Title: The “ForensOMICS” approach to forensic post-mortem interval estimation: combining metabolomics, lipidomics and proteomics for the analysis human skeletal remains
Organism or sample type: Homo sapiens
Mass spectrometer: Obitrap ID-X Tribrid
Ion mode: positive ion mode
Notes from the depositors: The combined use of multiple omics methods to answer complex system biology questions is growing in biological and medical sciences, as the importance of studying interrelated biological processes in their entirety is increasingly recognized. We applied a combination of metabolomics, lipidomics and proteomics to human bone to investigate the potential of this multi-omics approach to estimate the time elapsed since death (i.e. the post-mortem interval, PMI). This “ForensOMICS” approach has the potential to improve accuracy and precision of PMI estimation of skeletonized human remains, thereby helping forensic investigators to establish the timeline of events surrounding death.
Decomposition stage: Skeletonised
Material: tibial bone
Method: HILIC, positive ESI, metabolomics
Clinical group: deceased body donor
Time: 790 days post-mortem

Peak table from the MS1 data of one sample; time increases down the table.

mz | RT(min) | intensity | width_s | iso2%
482.404 | 5.24 | 1.1e5 | 29 | -
151.144 | 5.24 | 8.9e4 | 5 | -
539.717 | 5.24 | 4.9e4 | 13 | -
344.192 | 5.24 | 4.7e4 | 6 | -
945.649 | 5.24 | 4.1e4 | 18 | -
924.639 | 5.24 | 3.9e4 | 6 | -
226.079 | 5.27 | 1.0e5 | 9 | -
640.737 | 5.27 | 7.5e4 | 4 | -
665.794 | 5.27 | 7.1e4 | 3 | -
268.176 | 5.27 | 5.4e4 | 6 | -
848.512 | 5.27 | 5.2e4 | 50 | -
602.942 | 5.27 | 5.0e4 | 18 | -
528.906 | 5.27 | 4.7e4 | 6 | -
906.695 | 5.27 | 4.7e4 | 12 | -
136.050 | 5.27 | 4.7e4 | 6 | -
173.459 | 5.27 | 4.1e4 | 5 | -
680.804 | 5.27 | 4.0e4 | 7 | -
197.091 | 5.31 | 5.3e4 | 5 | -
144.982 | 5.32 | 2.4e5 | 24 | -
214.118 | 5.32 | 1.7e5 | 7 | -
397.171 | 5.32 | 9.2e4 | 7 | -
394.352 | 5.32 | 7.8e4 | 35 | -
553.019 | 5.32 | 7.8e4 | 9 | -
419.153 | 5.32 | 6.4e4 | 5 | -
483.407 | 5.32 | 6.1e4 | 2 | -
236.100 | 5.32 | 6.0e4 | 6 | -
171.076 | 5.32 | 5.3e4 | 12 | -
196.107 | 5.32 | 4.2e4 | 2 | -
200.102 | 5.32 | 4.1e4 | 2 | -
337.147 | 5.37 | 7.6e4 | 8 | -
286.186 | 5.37 | 6.7e4 | 9 | -
164.106 | 5.37 | 6.5e4 | 6 | -
121.064 | 5.38 | 2.1e5 | 5 | -
201.134 | 5.38 | 1.1e5 | 5 | -
128.081 | 5.38 | 6.2e4 | 6 | -
252.095 | 5.38 | 3.9e4 | 9 | -
684.560 | 5.40 | 1.2e5 | 7 | -
526.430 | 5.40 | 1.0e5 | 37 | -
349.182 | 5.40 | 7.7e4 | 6 | -
754.472 | 5.40 | 7.1e4 | 4 | -
793.062 | 5.40 | 7.0e4 | 10 | -
298.139 | 5.40 | 6.8e4 | 7 | -
789.611 | 5.40 | 5.3e4 | 2 | -
539.717 | 5.40 | 5.2e4 | 10 | -
393.209 | 5.40 | 5.0e4 | 11 | -
844.583 | 5.40 | 4.4e4 | 20 | -
481.260 | 5.40 | 4.4e4 | 5 | -
305.302 | 5.40 | 4.0e4 | 82 | -
682.997 | 5.41 | 1.0e5 | 6 | -
491.874 | 5.41 | 9.6e4 | 13 | -
804.486 | 5.41 | 4.7e4 | 4 | -
641.537 | 5.41 | 4.4e4 | 46 | -
401.214 | 5.41 | 4.3e4 | 5 | -
323.131 | 5.42 | 6.5e4 | 5 | -
198.086 | 5.42 | 5.5e4 | 5 | -
378.176 | 5.42 | 4.4e4 | 6 | -
437.235 | 5.42 | 4.4e4 | 10 | -
745.584 | 5.42 | 4.2e4 | 14 | -
548.726 | 5.43 | 2.1e5 | 7 | -
640.402 | 5.43 | 6.0e4 | 3 | -
690.994 | 5.43 | 5.9e4 | 6 | -
188.091 | 5.43 | 5.3e4 | 10 | -
138.066 | 5.43 | 4.5e4 | 23 | -
105.103 | 5.46 | 1.0e5 | 6 | -
429.245 | 5.46 | 4.6e4 | 6 | -
156.113 | 5.47 | 4.3e4 | 12 | -
426.234 | 5.49 | 1.2e5 | 6 | -
338.142 | 5.49 | 6.7e4 | 8 | -
316.160 | 5.49 | 4.1e4 | 7 | -
364.158 | 5.50 | 1.9e5 | 7 | -
325.150 | 5.50 | 6.5e4 | 7 | -
448.216 | 5.50 | 6.3e4 | 8 | -
104.094 | 5.50 | 5.7e4 | 6 | -
104.120 | 5.50 | 5.1e4 | 4 | -
299.134 | 5.50 | 4.8e4 | 11 | -
760.460 | 5.50 | 4.5e4 | 51 | -
342.176 | 5.51 | 1.2e5 | 8 | -
842.525 | 5.52 | 4.5e4 | 4 | -
146.081 | 5.54 | 2.2e5 | 5 | -
173.459 | 5.54 | 1.3e5 | 5 | -
492.376 | 5.54 | 4.2e4 | 33 | -
286.223 | 5.54 | 4.1e4 | 9 | -
583.074 | 5.55 | 1.5e5 | 3 | -
563.736 | 5.55 | 1.2e5 | 2 | -
539.048 | 5.55 | 1.1e5 | 16 | -
367.197 | 5.55 | 1.1e5 | 7 | -
594.945 | 5.55 | 9.5e4 | 3 | -
308.121 | 5.55 | 9.1e4 | 6 | -
616.958 | 5.55 | 8.3e4 | 35 | -
171.123 | 5.55 | 7.5e4 | 5 | -
946.151 | 5.55 | 6.2e4 | 9 | -
666.466 | 5.55 | 5.5e4 | 17 | -
697.438 | 5.55 | 5.4e4 | 8 | -
622.770 | 5.55 | 5.1e4 | 6 | -
600.430 | 5.55 | 4.7e4 | 7 | -
295.226 | 5.55 | 4.5e4 | 8 | -
261.130 | 5.55 | 4.3e4 | 7 | -
859.100 | 5.55 | 4.2e4 | 7 | -
450.197 | 5.55 | 4.0e4 | 8 | -
598.418 | 5.55 | 3.9e4 | 19 | -
331.001 | 5.55 | 3.9e4 | 4 | -
564.070 | 5.57 | 4.1e4 | 18 | -
182.053 | 5.57 | 3.9e4 | 5 | -
173.461 | 5.59 | 2.0e5 | 8 | -
217.081 | 5.59 | 7.9e4 | 5 | -
199.071 | 5.59 | 4.7e4 | 5 | -
239.063 | 5.59 | 4.4e4 | 6 | -
145.097 | 5.60 | 2.9e5 | 13 | -
194.117 | 5.60 | 1.7e5 | 10 | -
598.083 | 5.60 | 9.9e4 | 4 | -
309.116 | 5.60 | 7.6e4 | 6 | -
124.075 | 5.60 | 6.5e4 | 4 | -
442.228 | 5.60 | 4.7e4 | 8 | -
651.788 | 5.60 | 4.3e4 | 25 | -
627.434 | 5.60 | 4.1e4 | 20 | -
130.163 | 5.60 | 4.0e4 | 17 | -
543.339 | 5.60 | 4.0e4 | 31 | -
270.107 | 5.61 | 4.6e4 | 7 | -
640.737 | 5.62 | 5.7e4 | 7 | -
757.033 | 5.62 | 4.5e4 | 16 | -
238.079 | 5.64 | 5.8e4 | 9 | -
227.149 | 5.68 | 5.7e4 | 7 | -
946.150 | 5.68 | 4.5e4 | 10 | -
554.057 | 5.72 | 1.1e5 | 26 | -
128.081 | 5.72 | 7.8e4 | 6 | -
316.197 | 5.72 | 7.7e4 | 7 | -
341.181 | 5.72 | 6.0e4 | 6 | -
241.203 | 5.72 | 4.3e4 | 4 | -
396.187 | 5.72 | 4.2e4 | 10 | -
149.070 | 5.72 | 4.0e4 | 6 | -
166.086 | 5.72 | 3.9e4 | 7 | -
368.192 | 5.73 | 1.9e5 | 7 | -
705.010 | 5.73 | 1.1e5 | 11 | -
196.144 | 5.73 | 7.9e4 | 8 | -
713.007 | 5.73 | 6.3e4 | 5 | -
187.126 | 5.73 | 5.7e4 | 54 | -
789.610 | 5.73 | 5.6e4 | 18 | -
700.424 | 5.73 | 5.5e4 | 5 | -
125.070 | 5.73 | 5.3e4 | 7 | -
690.994 | 5.73 | 5.3e4 | 11 | -
437.235 | 5.73 | 4.1e4 | 9 | -
415.252 | 5.73 | 4.0e4 | 3 | -
426.245 | 5.74 | 6.2e4 | 6 | -
390.174 | 5.75 | 1.5e5 | 6 | -
275.074 | 5.76 | 1.9e5 | 6 | -
194.128 | 5.76 | 7.4e4 | 6 | -
157.108 | 5.78 | 1.2e5 | 7 | -
231.144 | 5.79 | 2.8e5 | 6 | -
568.733 | 5.79 | 8.6e4 | 13 | -
144.982 | 5.80 | 3.0e5 | 91 | -
146.117 | 5.80 | 2.5e5 | 6 | -
190.118 | 5.80 | 1.5e5 | 6 | -
214.118 | 5.80 | 6.2e4 | 6 | -
158.117 | 5.80 | 5.1e4 | 6 | -
356.192 | 5.81 | 6.1e4 | 8 | -
228.170 | 5.81 | 4.9e4 | 6 | -
131.081 | 5.81 | 4.5e4 | 7 | -
595.586 | 5.81 | 4.0e4 | 5 | -
202.179 | 5.84 | 1.7e5 | 7 | -
865.593 | 5.84 | 6.8e4 | 7 | -
519.041 | 5.84 | 4.3e4 | 6 | -
756.532 | 5.86 | 1.6e5 | 12 | -
553.723 | 5.86 | 1.5e5 | 3 | -
902.124 | 5.86 | 1.2e5 | 4 | -
607.762 | 5.86 | 1.0e5 | 3 | -
880.612 | 5.86 | 1.0e5 | 9 | -
597.749 | 5.86 | 9.4e4 | 7 | -
511.827 | 5.86 | 8.7e4 | 8 | -
514.389 | 5.86 | 8.2e4 | 3 | -
863.534 | 5.86 | 6.5e4 | 10 | -
729.589 | 5.86 | 6.2e4 | 10 | -
779.046 | 5.86 | 5.8e4 | 13 | -
116.081 | 5.86 | 5.6e4 | 6 | -
400.218 | 5.86 | 4.6e4 | 13 | -
444.190 | 5.86 | 4.4e4 | 5 | -
611.720 | 5.86 | 4.2e4 | 7 | -
583.742 | 5.86 | 4.2e4 | 9 | -
186.221 | 5.86 | 4.1e4 | 31 | -
597.511 | 5.86 | 3.9e4 | 14 | -
655.077 | 5.86 | 3.9e4 | 14 | -
469.799 | 5.88 | 6.4e4 | 9 | -
992.742 | 5.88 | 1.9e5 | 7 | -
173.459 | 5.88 | 1.5e5 | 5 | -
369.176 | 5.88 | 1.3e5 | 13 | -
173.463 | 5.88 | 1.2e5 | 3 | -
580.428 | 5.88 | 1.2e5 | 10 | -
539.382 | 5.88 | 1.2e5 | 8 | -
800.558 | 5.88 | 1.1e5 | 6 | -
408.185 | 5.88 | 1.1e5 | 13 | -
536.402 | 5.88 | 1.0e5 | 9 | -
627.100 | 5.88 | 8.8e4 | 5 | -
512.821 | 5.88 | 8.6e4 | 4 | -
357.176 | 5.88 | 8.5e4 | 7 | -
848.512 | 5.88 | 8.4e4 | 5 | -
464.298 | 5.88 | 8.2e4 | 6 | -
902.625 | 5.88 | 8.0e4 | 8 | -
685.564 | 5.88 | 7.3e4 | 8 | -
864.035 | 5.88 | 6.8e4 | 8 | -
495.812 | 5.88 | 6.4e4 | 5 | -
673.495 | 5.88 | 6.3e4 | 3 | -
